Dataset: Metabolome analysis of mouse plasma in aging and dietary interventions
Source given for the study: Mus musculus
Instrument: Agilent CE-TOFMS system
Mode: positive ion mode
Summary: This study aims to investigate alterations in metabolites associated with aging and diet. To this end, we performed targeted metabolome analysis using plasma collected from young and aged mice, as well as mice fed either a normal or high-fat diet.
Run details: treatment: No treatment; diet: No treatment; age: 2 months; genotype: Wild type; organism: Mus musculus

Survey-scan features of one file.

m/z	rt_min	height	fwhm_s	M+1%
64.018	4.43	2.7e3	44	-
84.959	4.43	2.2e3	35	-
66.437	4.44	5.5e3	8	-
162.996	4.44	4.0e3	13	-
93.053	4.45	5.2e3	22	-
201.112	4.45	2.3e3	14	-
66.672	4.46	4.1e3	5	-
153.036	4.48	6.8e3	18	-
64.980	4.48	2.7e3	13	-
65.991	4.50	9.1e3	5	-
68.997	4.50	4.9e3	8	-
51.105	4.50	2.3e3	46	-
65.865	4.51	1.1e4	5	-
66.592	4.51	4.4e3	5	-
161.059	4.51	4.0e3	231	-
83.149	4.53	2.6e3	45	-
106.087	4.54	2.5e3	334	-
66.352	4.55	6.1e3	5	-
116.997	4.55	4.3e3	5	-
97.171	4.55	3.8e3	35	-
65.940	4.56	9.6e3	5	-
425.220	4.56	5.9e3	6	-
66.634	4.56	4.5e3	11	-
135.024	4.56	3.6e3	13	-
64.016	4.57	2.7e3	12	-
68.020	4.60	3.9e3	15	-
385.292	4.60	2.6e3	11	-
297.245	4.60	2.5e3	13	-
153.031	4.61	6.7e3	3	-
64.840	4.61	2.2e3	6	-
67.026	4.63	3.1e3	5	-
67.002	4.63	3.0e3	6	-
68.078	4.63	2.6e3	4	-
67.399	4.66	2.4e3	6	-
153.036	4.67	7.0e3	19	-
162.996	4.67	3.3e3	5	-
385.298	4.67	2.4e3	15	-
87.081	4.67	2.3e3	9	-
66.959	4.68	3.1e3	8	-
69.000	4.69	4.9e3	11	-
197.229	4.69	2.5e3	6	-
107.069	4.70	3.8e3	47	-
66.230	4.71	8.2e3	11	-
66.390	4.73	5.8e3	7	-
66.813	4.74	3.7e3	7	-
97.172	4.74	3.6e3	17	-
66.024	4.76	8.8e3	7	-
203.078	4.79	2.9e3	331	-
93.050	4.80	4.5e3	11	-
107.072	4.80	3.8e3	11	-
429.320	4.81	2.3e3	33	-
251.073	4.83	2.8e3	104	-
165.014	4.83	2.7e3	32	-
116.986	4.84	4.9e3	18	-
64.980	4.84	2.7e3	4	-
83.149	4.84	2.5e3	29	-
182.033	4.86	2.8e3	27	-
67.437	4.86	2.3e3	5	-
162.991	4.87	4.1e3	21	-
117.009	4.87	2.6e3	11	-
84.962	4.87	2.5e3	42	-
66.969	4.88	3.1e3	6	-
134.039	4.88	3.1e3	135	-
129.029	4.90	9.8e3	3	-
87.080	4.91	2.8e3	9	-
66.230	4.94	8.3e3	23	-
197.224	4.94	2.2e3	5	-
55.037	4.95	9.4e3	3	-
107.073	4.95	3.6e3	9	-
65.827	4.96	1.2e4	6	-
129.033	4.96	9.3e3	3	-
153.031	4.96	6.6e3	5	-
66.324	4.97	6.5e3	8	-
66.446	4.97	5.7e3	6	-
297.245	4.97	2.4e3	4	-
64.923	4.98	2.3e3	5	-
68.997	5.00	5.6e3	67	-
165.063	5.01	6.5e3	8	-
162.996	5.01	3.4e3	6	-
67.238	5.01	2.8e3	5	-
101.009	5.01	2.5e3	67	-
66.992	5.03	3.0e3	9	-
97.173	5.04	3.4e3	4	-
297.239	5.04	2.9e3	9	-
68.019	5.05	4.2e3	15	-
129.029	5.06	1.0e4	8	-
125.039	5.06	3.0e3	120	-
66.521	5.07	4.9e3	5	-
93.054	5.09	5.1e3	19	-
201.112	5.09	2.4e3	20	-
67.437	5.09	2.3e3	11	-
165.058	5.10	6.8e3	10	19
65.968	5.11	8.7e3	7	-
68.072	5.11	2.9e3	11	-
153.036	5.13	6.7e3	10	-
107.069	5.13	3.5e3	5	-
67.361	5.15	2.5e3	5	-
84.077	5.15	2.3e3	36	-
107.072	5.16	3.5e3	6	-
164.985	5.16	2.6e3	13	-
